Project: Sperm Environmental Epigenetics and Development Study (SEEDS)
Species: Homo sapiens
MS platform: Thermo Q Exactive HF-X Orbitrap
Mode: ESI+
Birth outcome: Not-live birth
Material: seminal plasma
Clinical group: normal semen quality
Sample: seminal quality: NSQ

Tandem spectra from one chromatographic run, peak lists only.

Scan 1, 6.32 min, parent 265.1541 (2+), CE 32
70.0653  12
71.0690  4
116.0707  97
117.0742  86
118.0754  79
120.0809  100
121.0843  72
122.0878  39
233.1472  13
242.1515  17
242.6548  6
256.1483  12

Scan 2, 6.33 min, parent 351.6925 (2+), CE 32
57.7818  12
66.8411  10
70.0652  16
72.0810  77
84.0445  30
84.0811  16
86.0965  64
88.0399  15
110.0714  100
111.0756  11
147.0766  16
156.1032  14
201.1242  49
236.1627  14
315.1979  19
334.2393  26
336.9316  15
452.2231  12
537.2407  14

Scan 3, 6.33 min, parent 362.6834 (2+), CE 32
60.1982  21
85.0287  95
86.0964  70
120.0818  45
137.0967  43
165.0935  34
176.0163  33
225.5178  24
249.1253  49
307.8766  26
325.8541  27
335.0706  100

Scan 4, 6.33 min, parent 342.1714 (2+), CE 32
70.0655  11
84.0444  23
86.0965  68
88.0399  9
110.0715  77
112.0881  9
115.0863  9
130.0654  10
138.0664  5
141.1029  10
156.0769  85
156.1018  7
159.0941  31
166.0621  6
183.1135  10
195.0850  5
201.1239  100
202.1250  6
213.0986  30
229.1194  5
237.1364  10
269.1610  12
312.1667  15
334.6810  11
397.1818  32
455.2245  33
482.2760  5
510.2768  6

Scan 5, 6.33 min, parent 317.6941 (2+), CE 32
81.0702  10
84.0806  31
91.0543  7
95.0857  7
110.0714  100
119.0859  7
129.1030  18
130.0871  10
131.0867  7
136.0881  9
145.1013  7
147.1137  18
152.0572  8
156.0768  25
213.1290  7
248.1533  7
266.1605  27
267.1569  7
278.6599  8
284.1713  54
290.6759  19
291.1808  9
297.1856  8
299.6834  98
300.1852  32
308.6894  60
309.1896  22
315.1962  7

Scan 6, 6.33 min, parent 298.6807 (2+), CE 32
68.0427  4
73.0468  9
84.0807  8
88.0387  13
95.0857  4
116.0329  5
134.0440  19
165.1152  5
223.8688  4
235.6709  11
239.6584  5
248.6616  11
265.0186  11
266.0192  5
267.0066  8
271.0949  5
280.6736  9
281.0503  61
282.0514  33
283.0378  29
284.0312  31
285.0240  15
289.6755  23
290.1780  7
301.0598  100
417.3042  12
427.3124  6
527.7012  4

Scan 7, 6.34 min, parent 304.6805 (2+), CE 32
81.0700  13
84.0445  37
84.0802  16
85.0285  12
99.0806  21
102.0553  14
130.0500  27
202.8750  17
216.8907  8
218.8696  39
220.8838  18
240.6655  12
241.1635  10
254.6623  13
259.1431  7
263.6666  19
264.1711  8
272.6751  12
277.6642  13
278.1701  8
286.6700  56
287.1726  13
289.9101  6
295.6759  100
296.1772  28
415.2870  10
425.2834  10
433.3116  9

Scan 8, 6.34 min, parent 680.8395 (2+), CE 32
101.0710  80
110.0714  66
129.1024  83
141.0660  47
159.0764  53
172.0716  41
187.0712  69
216.0976  86
219.1343  100
226.1194  31
239.1501  34
240.1340  41
271.1399  30
329.1820  36
337.1488  30
355.1613  39
412.1820  44
562.7702  59
563.2676  32
571.7755  83
572.2764  36
614.3207  46
619.8108  30
628.3181  72
628.8196  35
828.3882  33
927.4564  58
1142.5448  61

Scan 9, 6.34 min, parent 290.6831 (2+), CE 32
51.9492  8
56.0498  40
57.0333  8
74.0601  100
84.0443  29
84.0809  10
91.2404  7
95.8379  7
208.8822  9
217.9989  8
218.8682  44
220.8834  11
272.6704  19
281.6801  25
282.1839  10
282.9884  8
288.5993  7
290.6862  11
361.0638  7
416.2773  12
434.2869  25
461.3066  51
462.3088  14
479.3113  86
480.3134  23

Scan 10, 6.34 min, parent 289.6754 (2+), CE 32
88.0391  44
116.0335  32
134.0451  100
180.2882  25
242.9277  28
248.6624  49
289.6740  27
334.2365  29
370.6647  25
417.3098  62
418.4912  25

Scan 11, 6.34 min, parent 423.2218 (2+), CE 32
72.0808  34
81.0698  6
99.0802  4
105.8209  4
162.1280  5
201.1236  10
222.1492  11
236.1644  30
290.2110  19
307.2362  5
334.2373  28
352.2481  100
388.2867  4
405.3105  4
406.2949  87

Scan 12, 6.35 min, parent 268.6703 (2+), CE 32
53.0460  48
55.0549  44
64.2294  39
76.0397  48
78.9181  41
81.0699  56
84.0807  54
84.9596  44
102.0673  52
117.6883  45
136.0618  53
156.0774  58
215.9352  67
245.1771  100
415.2930  69
493.3902  49

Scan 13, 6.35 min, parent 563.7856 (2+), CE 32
110.0714  100
130.0657  7
159.0926  9
195.0872  5
203.1025  8
213.0981  41
231.0973  7
269.1242  4
448.7410  5
512.2716  5
516.2409  7
526.2691  9
526.7698  4
563.7857  87
815.4053  8
886.4797  9
914.4745  14
915.4731  6

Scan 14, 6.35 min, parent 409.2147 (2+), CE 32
70.0652  100
98.0601  26
110.0707  4
126.0547  32
167.1176  8
195.1134  12
213.1243  5
310.1742  5
312.1612  15
332.1590  4
360.6875  52
361.1893  16
407.2313  7
409.2143  89
429.2125  9
526.2662  21
527.2655  5
623.3148  46
624.3184  10
720.3704  19
721.3680  6

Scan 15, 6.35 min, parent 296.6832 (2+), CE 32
265.0209  6
281.0508  20
283.0306  18
299.0616  100

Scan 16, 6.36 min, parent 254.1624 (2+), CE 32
57.9929  13
70.0655  20
75.5741  14
78.6028  16
86.1542  16
121.6473  14
156.1792  16
167.1191  22
214.1589  44
223.1646  29
236.1522  100
245.1579  90
245.6599  19

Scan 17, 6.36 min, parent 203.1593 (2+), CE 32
55.0549  5
72.0809  13
84.9602  7
112.1123  52
126.0556  5
129.1386  100
138.1105  6
140.0701  15
145.1179  11
159.1142  22
159.6154  4
170.9918  9
185.0054  7
188.9998  24
193.6299  5
316.2287  6
333.2563  7

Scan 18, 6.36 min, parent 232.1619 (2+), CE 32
55.0545  33
84.0809  56
86.0965  15
93.0701  20
131.1205  11
145.1181  14
152.1257  21
165.1154  23
166.1222  32
167.1112  22
171.1333  17
174.1202  59
187.1649  20
188.1174  100
188.6190  24
192.1567  42
192.6573  11
193.1277  17
201.1622  37
201.6638  11
202.1324  18
209.1619  13
214.1515  92
214.6529  21
223.1570  75
223.6584  20
335.2318  11
391.2601  28

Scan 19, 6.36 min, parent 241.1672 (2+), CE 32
55.0546  19
84.0808  23
86.0966  8
93.0697  8
145.1182  7
152.1254  12
165.1147  14
166.1226  23
167.1116  14
174.1200  21
183.9119  16
187.1641  11
188.1176  78
188.6196  13
192.1576  10
201.1622  27
201.6633  8
202.1335  18
210.1665  8
214.1510  30
223.1569  100
223.6580  26
227.0206  10
229.0020  10
232.1623  26
232.6651  8
347.2696  7
391.2592  21

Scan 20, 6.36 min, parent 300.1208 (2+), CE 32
72.0809  13
86.0965  61
110.0725  3
118.0866  4
163.0638  3
172.0700  3
196.0396  3
220.5776  7
221.0719  4
227.6024  4
233.6022  8
235.0694  3
242.6075  49
243.1098  9
243.5789  5
251.6147  6
282.0528  9
291.1176  9
291.6186  3
300.1231  100
302.0594  10
351.1360  3
367.1310  4
377.1115  3
412.1494  6
439.1077  3
456.1374  9
486.1499  8

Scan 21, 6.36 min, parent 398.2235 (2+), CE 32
70.0652  100
110.0717  6
116.0713  5
126.0553  9
132.5889  7
181.1153  23
195.1131  27
213.1230  34
229.6422  4
243.6392  66
244.1420  12
292.1652  37
292.6706  5
361.2236  8
389.2180  45
390.2222  6
486.2693  9
583.3246  7

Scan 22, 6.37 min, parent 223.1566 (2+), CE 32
188.1172  5
207.0323  11
214.1513  8
225.0429  100
227.0218  9

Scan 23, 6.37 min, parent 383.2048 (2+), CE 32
69.0694  4
70.0655  17
84.0447  4
110.0711  10
112.0878  8
120.0801  3
164.2725  3
175.1194  5
207.0663  4
304.1607  3
318.1527  5
337.3142  3
365.2003  6
373.7088  14
374.1980  51
374.7020  11
383.2060  100
414.2162  6
614.2680  3

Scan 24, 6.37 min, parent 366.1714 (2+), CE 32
56.0498  10
72.0809  39
84.0444  79
88.0394  8
90.0550  16
91.0527  7
110.0715  100
136.0758  22
138.0555  9
146.0574  8
167.0961  11
168.0639  10
205.0823  22
209.1415  12
247.1088  16
250.1429  12
299.6375  11
301.1279  21
321.6497  39
388.8238  8
393.7212  19
428.1927  14

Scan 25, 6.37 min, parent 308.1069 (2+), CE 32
72.0807  9
84.0444  16
86.0968  65
88.0390  22
110.0708  11
132.1020  14
148.6438  7
171.0505  8
187.1076  17
188.3336  7
208.8843  7
216.0462  12
219.5545  9
228.5611  42
242.0233  10
250.5943  12
250.6491  7
256.5959  12
264.0836  9
308.1042  100
323.0769  8
530.1102  7

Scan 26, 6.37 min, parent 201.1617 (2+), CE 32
56.9652  7
84.0807  7
84.9599  23
85.0285  11
86.0965  16
93.0698  8
99.0803  11
100.9908  12
106.9435  6
108.9593  11
136.9314  7
136.9539  6
139.1177  15
152.1245  13
154.9399  7
154.9652  14
155.0387  26
156.1018  6
159.0135  45
166.1235  8
171.1332  19
173.0490  100
187.0196  12
191.0583  23
192.1568  59
192.6584  15
291.2407  6
338.2809  6

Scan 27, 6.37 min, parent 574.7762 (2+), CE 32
84.0445  31
84.0807  11
86.0965  20
87.0554  5
101.0716  9
110.0715  100
111.0745  6
120.0814  8
129.1029  14
136.0755  23
156.0767  10
164.1192  5
165.0560  5
182.0814  7
197.1297  6
201.1236  19
209.1400  9
237.1323  6
462.2954  8
537.2643  5
565.7676  5
569.7760  12
570.0108  10
570.2799  9
570.5217  5
574.7782  83
675.6914  4

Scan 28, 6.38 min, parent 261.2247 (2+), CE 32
58.0653  21
84.0808  20
85.0283  38
86.0318  12
86.0964  7
112.1119  24
120.0804  7
159.1185  4
163.0768  7
183.1170  5
201.1242  6
201.1803  5
202.1152  11
217.0679  5
219.0185  5
224.1823  6
233.1545  6
243.1369  16
252.2059  9
252.7115  100
253.2140  26
261.2276  36
303.2303  7
345.8489  4
393.3121  21
464.3902  6

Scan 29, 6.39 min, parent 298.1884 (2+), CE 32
55.0547  12
87.0554  51
88.0391  10
99.0079  22
200.1543  12
209.1593  11
210.1389  27
213.6601  25
218.6520  34
219.1458  29
227.6566  100
228.1584  23
232.6491  17
236.6613  20
240.1488  16
241.6537  37
250.6601  22
259.6634  15
281.0519  11
282.0530  19
284.0280  17
300.0624  90
301.0617  14
417.3114  20
435.3219  12
436.3069  11
481.3288  36
482.3282  11

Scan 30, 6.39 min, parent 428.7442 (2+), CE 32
72.0818  18
84.0441  22
84.0810  100
86.4752  22
110.0719  41
120.8157  15
127.9782  22
129.1028  25
153.5269  17
302.7983  36
334.8000  17
420.2299  48
428.7454  78

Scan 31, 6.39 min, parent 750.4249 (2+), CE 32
110.0716  10
129.0684  7
129.1023  34
130.0501  6
138.0551  4
147.0769  10
186.1238  6
196.1447  11
197.1278  9
214.1553  12
216.0982  6
224.1373  5
240.1346  9
242.1507  4
260.1620  5
353.1772  4
371.2121  3
595.3575  4
612.3606  3
660.3682  5
668.3820  3
677.3896  6
741.4249  18
741.9139  31
742.4019  15
750.4182  100
789.4144  3
888.4971  3

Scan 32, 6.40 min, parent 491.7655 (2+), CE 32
70.0655  7
84.0444  47
84.0809  24
86.0965  52
87.1000  8
88.0395  6
95.0614  5
101.0704  16
110.0715  54
111.0751  6
120.0816  8
129.1025  18
132.1030  8
136.0757  16
201.1233  29
202.1279  6
251.1508  5
317.2050  6
429.2986  11
446.3042  5
447.3046  100
448.3102  11
474.2545  9
482.7625  33
483.2629  15
632.3090  6
656.3637  6
693.3814  5

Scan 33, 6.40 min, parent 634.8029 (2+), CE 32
101.0706  15
110.0714  100
129.1023  26
130.0502  8
132.1026  8
136.0756  17
141.1005  7
147.0760  9
166.0614  6
201.1241  52
202.1240  7
229.1173  10
520.1953  7
612.3074  15
612.8083  15
613.2983  14
619.7981  14
623.3085  14
624.0529  11
624.2805  11
631.0530  9
631.2864  8
634.8071  16
702.3346  7
722.3309  8
837.7564  16
838.0916  13
838.4211  12

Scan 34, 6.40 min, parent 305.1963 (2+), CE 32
51.9401  9
56.0494  9
84.0445  100
84.0804  12
93.1568  8
99.0796  9
102.0552  11
116.0703  10
141.2011  8
146.0823  11
202.8739  17
218.8679  35
220.8849  19
241.6733  33
255.6684  19
264.6731  19
269.6657  10
278.6713  14
287.1895  11
296.1919  27
296.6840  65
399.3009  24
400.3013  8
417.3152  14
427.3015  8
445.3054  14
463.3223  8
592.3620  13

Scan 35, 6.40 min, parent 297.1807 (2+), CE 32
87.0557  5
227.6566  9
265.0197  7
281.0514  21
283.0303  20
299.0616  100
300.0622  8

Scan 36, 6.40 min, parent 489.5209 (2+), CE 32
74.8018  5
84.0445  99
84.0816  10
86.0965  100
101.0711  36
110.0713  41
129.1016  12
132.1018  20
158.0930  9
183.1132  8
201.1237  60
215.8995  7
263.1956  6
302.7916  7
446.2911  7
615.6541  11
642.9976  6
643.6453  7
649.0078  12
691.6905  13
697.3840  9
697.7120  9
876.1157  7

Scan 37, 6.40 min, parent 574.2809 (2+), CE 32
83.0605  6
84.0446  28
84.0809  11
86.0965  5
91.0542  4
93.0447  4
101.0704  6
110.0714  100
120.0810  6
129.1028  9
136.0753  33
156.0774  8
164.1191  10
165.0547  10
182.0809  13
209.1401  23
237.1335  13
247.1079  5
444.2860  6
558.5297  4
565.5457  11
565.7722  15
566.0201  6
569.7781  25
570.0286  36
570.2763  23
570.5109  4
574.2872  20

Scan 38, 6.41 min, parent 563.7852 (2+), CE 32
84.0444  26
84.0805  12
86.0964  24
87.0548  5
93.0442  4
101.0705  10
102.0546  4
110.0715  100
120.0808  7
129.1018  12
136.0756  5
147.0766  4
166.0604  4
201.1247  15
209.1376  6
213.0977  20
229.1226  5
237.1254  10
460.2783  5
526.2589  6
559.5189  8
563.7845  40
815.4011  5
914.4622  10

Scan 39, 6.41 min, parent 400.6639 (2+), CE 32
69.0700  8
86.0965  100
110.0714  37
159.0916  5
253.0935  13
271.1025  4
340.1257  5
368.1208  9
400.6629  6
483.1472  8
687.2366  11

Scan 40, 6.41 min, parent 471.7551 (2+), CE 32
70.0654  35
74.0601  42
84.0445  50
84.0809  28
101.0709  20
102.0551  22
105.0658  9
110.0716  45
120.0810  99
121.0840  8
129.1023  35
136.0762  13
140.0710  30
166.0971  13
168.0652  19
185.0921  16
203.1029  88
231.0977  56
268.1401  10
462.7500  22
463.2515  11
471.7536  33
526.2619  10
625.3820  16
694.4075  13
712.4138  100
713.4173  27
841.4411  10

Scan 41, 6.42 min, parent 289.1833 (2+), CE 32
55.0546  23
55.1828  16
64.3137  16
70.0291  20
86.0965  25
87.0553  50
88.0394  47
99.0082  28
149.7280  16
200.1534  17
204.6514  20
209.1613  18
210.1393  41
213.6588  35
218.6520  57
219.1466  24
227.6557  100
228.1627  19
232.6501  21
236.6621  28
241.6555  43
242.9256  21
250.6617  26
334.2361  26
417.3124  67
418.3062  23
463.3163  60

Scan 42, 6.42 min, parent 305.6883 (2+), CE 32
84.0444  32
84.0808  10
102.0538  7
130.0499  10
165.1165  7
200.1529  10
202.8725  11
218.8672  21
220.8815  15
234.1511  8
241.6711  42
242.1739  15
243.6360  9
253.1199  18
255.6702  29
256.1750  8
261.6337  6
264.6740  26
265.1755  7
273.6825  8
278.6725  17
279.1714  6
287.6784  10
296.6829  100
297.1858  27
297.6245  15
334.2392  6
399.2978  11

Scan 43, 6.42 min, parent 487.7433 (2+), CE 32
70.0655  12
72.0809  100
84.0449  14
84.0812  13
86.0966  29
88.0397  13
110.0713  47
129.1032  14
136.0758  70
141.1024  13
156.1022  11
183.1129  13
186.1246  31
187.1077  99
201.1238  70
212.1408  21
213.1432  17
215.1027  32
229.1180  25
239.1493  13
240.1346  20
241.1343  29
279.0981  11
444.2859  20
532.2721  43
661.3176  40
760.3819  53
761.3821  13

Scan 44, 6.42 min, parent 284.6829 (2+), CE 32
60.0446  46
138.0526  21
188.0683  100
252.6754  7
257.6677  6
266.6721  6
275.6777  17
276.1776  5
418.2965  7
436.3054  10
463.3179  26
464.3176  6
481.3285  21
482.3308  5

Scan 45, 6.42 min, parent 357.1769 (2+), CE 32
51.8455  6
56.0497  9
62.9095  6
74.0602  20
84.0448  14
86.0965  49
98.5345  6
110.0715  71
156.0768  42
156.1033  11
159.0922  8
166.0613  7
183.1148  10
197.1027  8
201.1234  100
202.1250  7
203.1016  7
208.0722  7
225.0977  19
229.1191  16
285.1194  31
338.1825  11
372.1511  16
394.1049  7
420.2294  13
444.4455  8
484.7526  8
485.2369  28

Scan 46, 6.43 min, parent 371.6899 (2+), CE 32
65.5724  29
70.0652  35
72.0809  75
84.0441  34
95.4792  32
103.0395  100
110.0716  52
305.6899  40
309.1589  36
312.1529  93
313.1504  40

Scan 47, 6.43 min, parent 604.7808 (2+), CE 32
84.0443  16
84.0808  14
86.0965  31
88.0389  5
93.0441  6
101.0704  6
110.0714  100
111.0752  11
129.1024  21
136.0749  14
156.0770  20
164.1186  5
201.1234  36
202.1262  13
209.1382  12
237.1330  5
253.0950  6
527.9009  6
600.9647  5
601.3122  5
676.3285  6
701.3287  7
701.6524  5
714.6552  5
790.8679  4
791.3570  20
791.8505  6

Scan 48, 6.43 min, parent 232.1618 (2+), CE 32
60.0805  10
76.2404  7
84.9600  9
85.0284  76
121.9742  8
143.0707  29
173.0809  20
183.9119  100
185.9267  13
199.9428  23
201.9222  19
203.9378  10
213.9581  21
217.9533  42
219.0254  8
233.9047  7
290.2605  8
302.7999  7

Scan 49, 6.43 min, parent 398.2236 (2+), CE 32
70.0652  100
72.0809  19
74.0491  11
80.8988  14
84.0799  12
86.0977  12
88.0396  14
110.0710  42
129.1027  13
156.0767  15
195.1128  33
201.1241  18
213.1233  36
243.6387  69
292.1656  25
361.2230  13
389.2201  59

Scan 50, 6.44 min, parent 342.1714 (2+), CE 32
86.0964  48
88.0393  8
110.0714  40
141.1026  9
156.0768  93
156.1017  8
157.0807  4
183.1132  12
187.0712  4
201.1233  100
202.1262  8
229.1185  10
269.1608  8
340.1956  7
455.2239  25
456.2300  4

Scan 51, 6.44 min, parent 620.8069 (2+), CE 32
110.0715  82
130.0664  5
159.0919  9
188.1030  4
195.0876  5
213.0982  40
216.0978  6
312.1668  3
569.2874  4
583.2905  9
583.7911  5
611.8093  3
612.2928  8
620.8084  100
630.2802  4
743.3670  4
901.4467  4
929.4487  9
1000.5261  9
1001.5292  4
1028.5211  15
1029.5159  6
